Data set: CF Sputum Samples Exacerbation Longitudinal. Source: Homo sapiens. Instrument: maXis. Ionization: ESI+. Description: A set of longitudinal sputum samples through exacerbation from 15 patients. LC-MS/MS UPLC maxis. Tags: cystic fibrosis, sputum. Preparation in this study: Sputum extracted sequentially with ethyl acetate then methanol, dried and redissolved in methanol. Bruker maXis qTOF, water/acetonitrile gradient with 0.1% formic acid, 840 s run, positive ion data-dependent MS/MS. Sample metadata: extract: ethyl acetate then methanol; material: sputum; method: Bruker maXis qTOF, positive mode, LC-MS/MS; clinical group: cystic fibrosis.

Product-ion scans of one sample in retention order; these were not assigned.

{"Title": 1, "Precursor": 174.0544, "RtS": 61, "ions": {"88.9518": 44, "93.0352": 21, "97.9553": 26, "98.9604": 20, "106.9629": 45, "106.9785": 24, "108.9928": 18, "110.0572": 22, "115.9659": 19, "116.9328": 23, "120.9366": 21, "130.0039": 26, "130.9610": 24, "133.9478": 25, "133.9852": 30, "134.9424": 37, "136.9763": 26, "138.9537": 100, "140.9592": 22, "142.9856": 51, "145.0714": 26, "146.9713": 21, "152.9543": 27, "156.9650": 86, "157.9617": 20, "158.9646": 21, "166.0366": 25, "170.9642": 18}}

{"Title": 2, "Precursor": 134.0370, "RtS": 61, "ions": {"88.9537": 81, "91.0571": 33, "97.9595": 100, "106.9641": 51, "107.0526": 25, "108.0433": 38, "109.0531": 68, "115.9674": 52, "116.9292": 75, "117.1584": 10, "120.9454": 42, "121.0921": 32, "122.9564": 24, "124.0268": 31, "124.9751": 52, "130.0026": 66, "130.9838": 38}}

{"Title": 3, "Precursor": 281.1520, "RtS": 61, "ions": {"91.0542": 23, "91.0672": 10, "107.0505": 10, "115.0098": 10, "115.0869": 11, "119.0494": 42, "120.0548": 20, "123.0424": 13, "130.0847": 9, "134.0613": 32, "136.0768": 100, "137.0793": 19, "165.0891": 10, "176.0328": 10, "190.0173": 14, "198.0465": 9, "199.0271": 11, "214.9244": 9, "220.9139": 9, "226.0393": 9, "227.8852": 8, "232.9227": 9, "236.0220": 16, "237.8816": 16, "242.8895": 9, "263.0717": 9, "263.9084": 9, "268.9272": 9}}

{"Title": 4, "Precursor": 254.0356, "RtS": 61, "ions": {"120.0805": 61, "129.1091": 22, "134.0595": 28, "149.9979": 20, "164.9689": 23, "172.9124": 18, "182.9140": 21, "190.0217": 22, "192.0642": 25, "196.0014": 19, "196.0427": 23, "198.9241": 26, "200.9301": 32, "201.9238": 26, "202.9234": 22, "208.0301": 100, "209.0319": 22, "212.9151": 19, "214.0513": 28, "216.8887": 18, "217.9329": 18, "218.0157": 24, "218.9361": 28, "227.0465": 18, "232.9622": 18, "234.9482": 41, "235.9530": 19, "236.9488": 41}}

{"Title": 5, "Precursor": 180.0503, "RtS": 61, "ions": {"92.9814": 38, "109.0510": 33, "110.0617": 43, "116.9329": 60, "124.9750": 36, "130.9838": 32, "133.9934": 43, "134.9434": 100, "134.9770": 43, "136.0335": 42, "136.9589": 31, "138.9364": 36, "141.9624": 34, "142.9697": 42, "144.9276": 40, "145.9597": 33, "149.9930": 31, "150.1182": 35, "151.0907": 31, "152.0733": 85, "152.9545": 84, "155.9868": 41, "158.9611": 34, "161.0558": 41, "162.0271": 32, "166.9971": 41, "167.1154": 47, "176.9793": 37}}

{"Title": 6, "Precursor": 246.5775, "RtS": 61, "ions": {"103.0560": 20, "107.0483": 56, "110.0593": 79, "110.0780": 22, "115.0888": 23, "119.0499": 40, "120.0817": 74, "129.1017": 31, "134.0594": 32, "136.0751": 23, "150.0856": 33, "152.0708": 67, "157.1124": 20, "162.1006": 20, "171.0414": 21, "171.1114": 21, "180.0491": 44, "180.1307": 22, "189.0580": 19, "190.0164": 37, "191.1220": 22, "194.9115": 21, "200.9528": 20, "203.9225": 21, "208.0301": 100, "213.9211": 19, "226.0363": 48, "230.9364": 24}}

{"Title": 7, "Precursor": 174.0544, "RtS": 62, "ions": {"88.9537": 75, "97.9603": 42, "109.0501": 35, "110.0592": 32, "113.9642": 36, "116.9295": 37, "117.9330": 40, "118.9250": 30, "119.0183": 32, "120.9257": 44, "120.9520": 100, "121.9323": 36, "122.9608": 29, "123.0115": 38, "124.9743": 44, "125.9715": 44, "130.9782": 28, "132.0039": 38, "133.9777": 34, "134.9445": 38, "135.9778": 30, "138.9525": 96, "140.9602": 70, "142.9841": 37, "148.9457": 37, "152.9532": 84, "156.9651": 94, "157.9642": 39}}

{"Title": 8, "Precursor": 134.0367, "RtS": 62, "ions": {"88.9548": 40, "97.9582": 67, "97.9947": 31, "106.9642": 52, "107.0485": 40, "108.0412": 36, "109.0552": 36, "115.9716": 38, "116.9326": 100, "121.0921": 30, "124.9750": 82, "125.0885": 15, "129.9971": 29, "130.9792": 27, "131.9810": 40}}

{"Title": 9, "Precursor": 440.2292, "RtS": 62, "ions": {"112.0876": 17, "115.0859": 15, "116.0715": 47, "127.0879": 8, "137.0684": 8, "151.0502": 14, "154.1010": 7, "173.0931": 93, "174.0941": 11, "179.0718": 8, "183.0755": 8, "197.1057": 7, "208.1062": 11, "209.0946": 13, "223.1210": 13, "240.1472": 34, "268.1421": 82, "269.1392": 12, "297.1671": 15, "297.8992": 10, "297.9822": 7, "300.8848": 8, "305.8597": 9, "308.1357": 11, "312.1690": 12, "325.1642": 11, "405.1891": 9, "440.2294": 100}}

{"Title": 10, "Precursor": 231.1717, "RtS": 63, "ions": {"100.9342": 49, "103.0526": 74, "110.0605": 50, "113.9633": 52, "115.9680": 47, "116.0070": 47, "117.9327": 50, "118.9597": 48, "120.0759": 49, "120.9826": 51, "132.1000": 48, "132.9018": 72, "133.9809": 57, "134.0607": 52, "135.0672": 54, "150.9148": 56, "152.9600": 48, "154.9149": 65, "170.9448": 56, "172.9752": 65, "178.9174": 49, "181.9113": 64, "190.0203": 48, "196.9436": 51, "201.9493": 62, "204.9135": 60, "216.9297": 50, "226.0430": 100}}

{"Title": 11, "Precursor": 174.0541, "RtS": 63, "ions": {"88.9537": 53, "97.9592": 21, "107.9647": 21, "110.9735": 24, "115.9649": 29, "116.9324": 44, "116.9947": 21, "117.0701": 19, "118.9163": 20, "120.9420": 24, "124.9706": 23, "132.9775": 22, "133.9800": 24, "134.9430": 39, "134.9840": 28, "136.9426": 21, "136.9752": 41, "137.9435": 24, "138.9540": 100, "139.9987": 19, "142.9826": 19, "148.9516": 24, "150.0174": 24, "152.9617": 25, "156.9632": 91, "157.9660": 43, "157.9917": 24, "166.9610": 18}}

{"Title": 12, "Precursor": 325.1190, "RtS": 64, "ions": {"109.0552": 11, "120.0792": 13, "130.0675": 11, "136.0776": 22, "152.0867": 16, "152.9962": 12, "153.0676": 12, "166.9353": 11, "172.0290": 11, "174.0542": 100, "175.0569": 12, "183.0405": 14, "184.9437": 14, "185.9030": 13, "206.0939": 12, "216.9297": 14, "232.9379": 13, "240.8807": 13, "241.8887": 16, "245.8544": 12, "246.8728": 16, "253.0841": 13, "258.9130": 15, "260.8620": 15, "261.8884": 13, "270.1362": 11, "285.8802": 15, "294.0576": 13}}

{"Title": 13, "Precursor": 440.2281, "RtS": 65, "ions": {"116.0707": 32, "124.0866": 14, "127.0980": 14, "173.0920": 100, "197.0989": 15, "204.0362": 14, "209.0910": 14, "212.1085": 16, "233.1050": 20, "240.1481": 39, "251.1149": 19, "259.1298": 14, "264.8890": 13, "265.1347": 17, "268.1414": 37, "296.8456": 15, "305.8674": 14, "312.1696": 25, "317.8502": 14, "319.1395": 13, "321.1087": 16, "336.8935": 13, "343.1728": 28, "357.8825": 19, "374.8444": 19, "407.8414": 14, "413.8925": 15, "440.2268": 91}}

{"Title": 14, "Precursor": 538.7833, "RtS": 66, "ions": {"127.0838": 89, "129.1061": 49, "130.0493": 44, "155.0813": 100, "244.1326": 59, "245.1375": 59, "372.8434": 49, "385.6757": 42, "403.6922": 39, "405.0489": 39, "413.2166": 40, "413.8925": 40, "421.8378": 52, "447.8267": 68, "450.3446": 39, "451.4899": 39, "461.7381": 93, "462.2482": 41, "464.8187": 42, "485.2698": 60, "486.7440": 46, "498.5031": 38, "505.1901": 41, "507.5128": 54, "508.6942": 41, "510.7635": 49, "532.2022": 38, "536.6743": 52}}

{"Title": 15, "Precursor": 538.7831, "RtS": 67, "ions": {"127.0883": 57, "239.1233": 50, "244.1308": 73, "278.1499": 50, "308.9052": 60, "360.9576": 65, "386.0784": 52, "396.8437": 57, "420.3390": 50, "420.8165": 49, "428.0367": 53, "450.8346": 59, "451.4941": 68, "455.9580": 78, "461.7483": 100, "462.2538": 88, "465.0290": 82, "469.8223": 52, "480.4945": 68, "481.4893": 56, "490.2542": 57, "490.8361": 54, "494.6928": 56, "498.4867": 83, "507.5088": 91, "507.9807": 56, "510.2807": 55, "536.2568": 50}}

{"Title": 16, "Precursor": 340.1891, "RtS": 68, "ions": {"110.0714": 100, "111.0785": 47, "132.1045": 62, "136.0764": 63, "226.9112": 35, "228.1257": 34, "237.9276": 37, "240.9054": 33, "242.8895": 36, "260.9134": 45, "263.1524": 33, "267.0832": 68, "267.1417": 33, "269.9236": 61, "272.1614": 34, "273.1385": 74, "280.8977": 70, "286.0855": 34, "290.8999": 38, "293.2221": 39, "297.8946": 34, "304.1130": 33, "307.9091": 41, "308.9091": 37, "312.1528": 33, "315.8770": 35, "326.6711": 52, "338.1989": 33}}

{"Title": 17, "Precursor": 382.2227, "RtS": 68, "ions": {"115.0867": 23, "129.1026": 100, "130.0486": 24, "130.0861": 38, "130.1044": 28, "136.0799": 48, "137.0800": 22, "186.1265": 26, "211.0692": 24, "214.0200": 26, "261.9206": 24, "267.1742": 22, "275.1393": 25, "285.6851": 23, "295.1952": 22, "302.8593": 23, "320.8959": 31, "321.8723": 23, "331.0670": 23, "331.2120": 28, "333.1888": 23, "346.8879": 23, "347.8783": 25, "350.8766": 26, "359.8799": 23, "360.3868": 23, "367.7346": 25, "374.2342": 25}}

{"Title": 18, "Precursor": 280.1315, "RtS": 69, "ions": {"101.9525": 37, "103.0568": 39, "120.0816": 36, "121.0862": 31, "130.0673": 42, "130.0846": 24, "134.9438": 25, "136.0768": 37, "147.0936": 56, "155.0140": 26, "169.0169": 23, "171.0020": 24, "172.0761": 40, "174.9482": 25, "175.0872": 100, "181.0721": 24, "182.0628": 53, "183.0647": 27, "183.9139": 42, "193.0999": 23, "199.9209": 25, "200.0722": 53, "222.9121": 25, "223.0755": 25, "226.0909": 24, "237.8832": 36, "240.0012": 28, "240.9394": 24}}

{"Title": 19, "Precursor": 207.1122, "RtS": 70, "ions": {"95.0384": 46, "96.9337": 61, "108.0536": 95, "112.9213": 47, "116.9275": 47, "120.9804": 44, "122.9762": 50, "133.9777": 44, "137.9692": 49, "138.0662": 65, "138.9669": 56, "140.9600": 100, "142.9839": 42, "149.1095": 53, "149.9808": 50, "156.9403": 58, "158.9709": 69, "160.0270": 46, "162.9557": 60, "168.9230": 55, "169.9496": 49, "170.9620": 71, "174.9465": 43, "174.9875": 48, "178.9227": 43, "180.9302": 47, "184.9789": 48, "187.0254": 48}}

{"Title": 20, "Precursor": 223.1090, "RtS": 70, "ions": {"93.0678": 5, "103.0535": 37, "104.0577": 14, "106.0029": 6, "112.0875": 6, "113.9685": 6, "116.9298": 9, "117.9330": 5, "120.0812": 100, "121.0847": 18, "121.9905": 5, "124.9194": 6, "126.0877": 8, "131.0544": 6, "134.9424": 19, "140.9588": 7, "142.9102": 7, "143.9494": 7, "146.9448": 5, "152.9516": 9, "156.9428": 6, "160.9687": 5, "170.9632": 6, "171.0463": 6, "182.9086": 6, "186.9057": 6, "191.0533": 7, "208.9350": 6}}

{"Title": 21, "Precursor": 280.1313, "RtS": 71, "ions": {"91.0583": 29, "92.0549": 29, "93.0486": 27, "103.0560": 49, "110.0708": 32, "116.0687": 27, "120.0814": 53, "127.0527": 30, "131.0544": 27, "136.0778": 27, "144.0903": 28, "152.9937": 45, "157.0636": 45, "172.0773": 37, "182.0644": 47, "182.9552": 30, "183.0639": 34, "183.9382": 27, "200.0706": 100, "209.8826": 30, "211.9057": 32, "216.9503": 27, "219.9152": 28, "223.9354": 30, "236.9145": 28, "239.9303": 28, "247.9184": 28, "261.9142": 36}}

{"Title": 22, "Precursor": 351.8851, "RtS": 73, "ions": {"110.0694": 100, "130.1106": 40, "132.1022": 59, "136.0656": 31, "136.0787": 49, "155.0933": 44, "157.1097": 36, "165.9519": 35, "175.0966": 36, "230.9313": 31, "232.1125": 31, "233.1697": 60, "239.0310": 32, "240.1326": 32, "248.1161": 44, "253.1738": 32, "256.9392": 34, "265.0445": 31, "266.1237": 52, "267.1306": 53, "268.9566": 37, "286.1873": 44, "288.1628": 33, "293.9552": 32, "308.9157": 35, "311.1269": 34, "311.9559": 32, "320.8947": 37}}

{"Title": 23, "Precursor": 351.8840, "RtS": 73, "ions": {"93.0471": 29, "110.0715": 100, "129.1037": 53, "175.1193": 35, "181.0722": 30, "189.1079": 36, "189.1298": 34, "195.9116": 33, "212.1404": 30, "217.1382": 33, "234.8951": 29, "239.1497": 31, "242.0095": 34, "242.9299": 29, "245.1231": 29, "253.1713": 36, "264.1251": 31, "265.0239": 32, "269.9171": 30, "275.0353": 30, "276.8980": 33, "285.1639": 32, "286.1928": 45, "289.0013": 34, "296.8799": 31, "297.1543": 30, "300.1638": 30, "308.8563": 29}}

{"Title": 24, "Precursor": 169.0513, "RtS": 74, "ions": {"96.9494": 22, "97.0258": 14, "102.0107": 21, "108.0598": 17, "110.0145": 22, "110.0446": 21, "110.0706": 22, "110.9777": 17, "112.0053": 15, "116.9331": 49, "119.0183": 18, "123.0447": 18, "124.0512": 19, "125.9894": 16, "134.9427": 88, "135.0682": 50, "136.0776": 25, "137.0286": 100, "137.1453": 22, "137.9692": 21, "138.0662": 49, "138.0857": 18, "138.9528": 21, "146.0356": 39, "152.9513": 62, "154.9595": 16, "154.9793": 17, "163.0634": 53}}

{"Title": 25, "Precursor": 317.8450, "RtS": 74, "ions": {"98.0606": 57, "129.0988": 68, "132.1015": 47, "136.0822": 50, "140.9612": 65, "144.0855": 77, "173.1277": 100, "181.0706": 92, "189.1216": 49, "192.1083": 48, "197.1012": 89, "197.1364": 48, "202.1218": 71, "216.9721": 60, "228.1394": 54, "232.9258": 62, "234.8921": 53, "235.9425": 85, "240.0783": 65, "248.1001": 54, "255.0478": 58, "258.9081": 71, "268.8979": 51, "277.1584": 53, "281.9667": 49, "296.7291": 49, "297.9255": 86, "311.6790": 53}}

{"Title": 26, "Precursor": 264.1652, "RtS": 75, "ions": {"110.0713": 100, "112.0878": 18, "115.0867": 23, "120.0817": 43, "129.1032": 33, "155.0962": 17, "158.0517": 14, "175.1041": 13, "175.1191": 25, "181.0772": 20, "183.1536": 13, "185.1045": 15, "191.0092": 16, "200.9284": 31, "202.1190": 15, "204.0504": 14, "214.9323": 14, "216.9447": 13, "218.9394": 23, "228.9186": 14, "232.1216": 13, "237.0272": 13, "241.0568": 13, "244.9358": 20, "246.9389": 18, "248.1176": 15, "255.0425": 22, "255.1082": 16}}

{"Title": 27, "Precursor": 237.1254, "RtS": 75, "ions": {"103.0518": 20, "110.0739": 15, "118.9684": 12, "120.0811": 100, "121.0865": 12, "123.0447": 12, "129.0481": 17, "129.1050": 12, "131.0046": 14, "133.0372": 12, "135.0649": 12, "146.9158": 15, "146.9617": 13, "149.1175": 15, "156.8979": 13, "166.0827": 12, "167.9216": 24, "177.9159": 12, "181.0763": 15, "183.9097": 14, "187.9465": 13, "192.0945": 12, "200.9262": 45, "200.9493": 23, "208.9408": 12, "218.9350": 13, "219.0174": 19, "228.9397": 13}}

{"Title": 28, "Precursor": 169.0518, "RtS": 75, "ions": {"84.9620": 16, "97.0258": 22, "98.0163": 15, "101.9525": 13, "107.9743": 15, "110.0111": 17, "116.9320": 44, "116.9861": 15, "119.0195": 17, "119.9974": 15, "125.9894": 16, "126.9810": 22, "128.0246": 21, "128.9848": 18, "133.0349": 21, "134.9422": 100, "135.0666": 59, "137.0055": 13, "137.0320": 43, "137.0800": 14, "138.0689": 27, "139.0514": 16, "139.9964": 16, "146.0377": 19, "146.9979": 16, "152.9513": 38, "163.0607": 28, "164.0678": 22}}

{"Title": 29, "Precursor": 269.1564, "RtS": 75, "ions": {"101.1142": 24, "102.0550": 26, "103.0546": 24, "110.0718": 38, "117.0572": 23, "118.9966": 25, "120.0812": 100, "128.9881": 24, "129.1027": 43, "134.9433": 31, "136.0770": 62, "147.0437": 23, "152.9543": 35, "166.0863": 35, "172.9935": 27, "175.9324": 24, "180.9459": 62, "181.0748": 41, "194.9152": 45, "198.9597": 34, "217.0969": 26, "220.7542": 32, "221.9326": 24, "223.9342": 31, "229.1565": 28, "229.9979": 25, "240.1307": 32, "262.0817": 24}}

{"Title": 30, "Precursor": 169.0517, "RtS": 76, "ions": {"97.0258": 26, "103.9394": 21, "104.0592": 18, "105.9620": 18, "106.0275": 18, "110.0133": 20, "110.9715": 18, "115.0312": 23, "116.0537": 20, "116.9311": 48, "117.9589": 17, "118.9619": 22, "119.0174": 21, "124.0135": 22, "124.0357": 22, "128.0232": 19, "134.9432": 100, "135.0672": 36, "137.0289": 94, "137.0590": 19, "138.0678": 25, "145.0163": 20, "146.0329": 57, "152.9520": 44, "156.9029": 19, "158.0067": 19, "161.9562": 18, "163.0626": 85}}
